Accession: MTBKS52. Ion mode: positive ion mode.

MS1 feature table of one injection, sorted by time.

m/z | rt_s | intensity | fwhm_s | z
614.151 | 229 | 3.3e1 | 5 | -
585.180 | 229 | 3.0e1 | 4 | -
1183.253 | 229 | 2.7e1 | 4 | -
924.611 | 229 | 1.5e1 | 5 | -
585.943 | 229 | 1.4e1 | 5 | -
207.065 | 229 | 1.3e1 | 4 | -
112.016 | 229 | 9.1e0 | 7 | -
727.188 | 230 | 5.8e1 | 5 | -
112.956 | 231 | 1.0e1 | 5 | -
634.561 | 231 | 9.1e0 | 3 | -
338.551 | 231 | 2.8e1 | 5 | -
318.040 | 231 | 2.2e1 | 2 | -
597.135 | 232 | 4.4e1 | 7 | -
1163.293 | 232 | 2.3e1 | 3 | -
632.073 | 232 | 1.1e1 | 4 | -
986.293 | 232 | 9.7e0 | 4 | -
245.184 | 232 | 6.4e1 | 2 | -
1146.282 | 232 | 6.0e1 | 3 | -
1200.240 | 232 | 2.1e1 | 3 | -
637.141 | 233 | 1.4e1 | 3 | -
1185.211 | 233 | 1.1e1 | 3 | -
723.079 | 234 | 3.9e1 | 3 | 1
708.061 | 234 | 2.3e1 | 4 | -
139.984 | 234 | 8.6e0 | 5 | -
463.175 | 234 | 5.1e1 | 3 | -
128.952 | 234 | 4.2e1 | 7 | -
209.148 | 235 | 4.5e1 | 3 | -
667.099 | 235 | 3.7e1 | 5 | -
615.549 | 235 | 2.1e1 | 3 | -
1276.230 | 236 | 4.5e1 | 3 | -
667.080 | 236 | 4.2e1 | 5 | -
634.137 | 236 | 3.0e1 | 3 | -
115.962 | 236 | 9.0e0 | 6 | -
215.121 | 237 | 9.1e0 | 3 | -
640.264 | 238 | 2.8e1 | 3 | -
422.158 | 238 | 2.4e1 | 4 | -
157.999 | 238 | 1.8e1 | 5 | -
141.960 | 239 | 3.8e1 | 17 | -
111.019 | 241 | 2.9e1 | 13 | -
112.008 | 242 | 1.4e1 | 7 | -
